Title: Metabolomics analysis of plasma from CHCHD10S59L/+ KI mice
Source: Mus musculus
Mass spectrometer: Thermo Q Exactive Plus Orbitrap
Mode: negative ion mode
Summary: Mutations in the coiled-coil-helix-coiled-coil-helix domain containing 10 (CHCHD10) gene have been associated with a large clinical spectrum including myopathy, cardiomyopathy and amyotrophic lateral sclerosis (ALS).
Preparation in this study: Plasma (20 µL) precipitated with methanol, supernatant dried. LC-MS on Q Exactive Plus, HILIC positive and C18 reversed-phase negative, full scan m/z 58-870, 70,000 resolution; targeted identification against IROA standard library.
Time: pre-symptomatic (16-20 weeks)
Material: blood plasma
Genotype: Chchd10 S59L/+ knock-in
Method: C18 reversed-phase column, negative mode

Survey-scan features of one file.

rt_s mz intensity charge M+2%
534 227.092 4.7e5 - -
534 253.023 3.3e5 - -
534 264.055 2.6e5 1 -
534 385.992 2.5e5 1 -
534 160.039 1.7e5 - -
534 400.083 3.4e5 1 -
534 413.118 3.1e5 1 -
534 231.040 1.9e5 - -
534 331.039 4.6e5 - -
534 129.091 4.6e5 1 -
534 256.119 2.2e5 - -
534 393.010 1.9e5 - -
535 318.005 9.1e5 - -
535 211.038 6.4e5 1 -
535 109.065 3.4e5 - -
535 294.989 2.7e5 - -
535 407.100 2.4e5 1 -
535 275.008 1.7e5 - -
535 391.136 1.0e6 1 -
535 304.026 4.5e5 1 -
535 385.118 3.7e5 1 -
535 381.107 2.1e5 1 -
535 325.022 5.4e5 1 -
535 290.010 3.1e5 - -
536 240.085 7.5e5 1 -
536 279.026 1.7e5 - -
536 243.124 2.1e5 - -
536 201.076 1.8e5 - -
537 274.070 4.3e5 1 -
538 299.114 2.0e5 1 -
538 118.926 3.8e5 - -
539 229.108 8.3e5 1 -
539 184.097 6.4e5 1 -
540 217.108 5.0e5 1 -
540 199.097 2.6e5 1 -
540 326.123 2.9e5 - -
541 225.074 2.7e5 - -
541 294.096 2.3e5 - -
541 228.124 1.8e5 - -
541 265.049 1.9e5 - -
542 250.988 1.0e6 1 -
542 318.975 3.4e5 - -
542 257.005 2.4e5 - -
542 297.979 1.8e5 - -
542 249.958 6.9e5 - -
542 325.989 3.6e5 1 -
542 61.987 3.2e5 - -
542 239.929 2.0e5 - -
543 115.075 4.1e5 - -
544 211.117 1.8e5 - -
544 257.094 3.4e5 - -
545 115.075 3.2e5 - -
545 190.050 8.0e5 - -
545 130.065 2.5e5 - -
545 327.002 1.7e5 - -
545 174.055 1.0e6 1 -
545 240.028 4.0e5 1 -
545 218.046 3.9e5 1 -
545 259.014 3.9e5 1 -
546 254.995 5.2e5 - -
546 134.894 5.0e5 - -
546 101.060 2.6e5 - -
546 445.078 1.8e5 1 -
546 151.039 6.0e5 - -
546 275.104 2.4e5 - -
546 239.054 2.6e5 - -
546 265.031 2.2e5 - -
547 127.075 8.7e5 1 -
547 159.102 4.0e5 - -
547 373.190 2.0e5 - -
548 383.219 3.7e5 1 -
548 118.926 3.4e5 - -
548 281.115 1.9e5 - -
548 469.165 1.8e5 1 -
548 242.140 5.2e5 1 -
548 190.928 2.8e5 - -
548 194.045 2.4e5 - -
548 231.124 2.1e5 - -
549 218.082 6.3e5 1 -
549 145.086 2.0e5 - -
549 241.120 6.1e5 1 -
549 230.140 2.0e5 - -
550 347.136 1.0e6 1 -
550 273.008 1.7e5 - -
550 198.113 8.6e5 1 -
550 369.117 2.0e5 1 -
551 118.926 3.1e5 - -
551 371.219 6.9e5 1 -
551 361.191 2.5e5 - -
551 457.166 1.8e5 1 -
552 272.055 5.6e5 1 -
552 163.076 1.7e5 - -
552 398.230 8.5e5 1 -
552 160.076 3.3e5 - -
552 224.129 2.6e5 1 -
552 212.129 1.8e5 - -
552 283.167 5.0e5 - -
552 118.926 3.2e5 - -
552 173.925 2.4e5 - -
552 444.234 2.1e5 - -
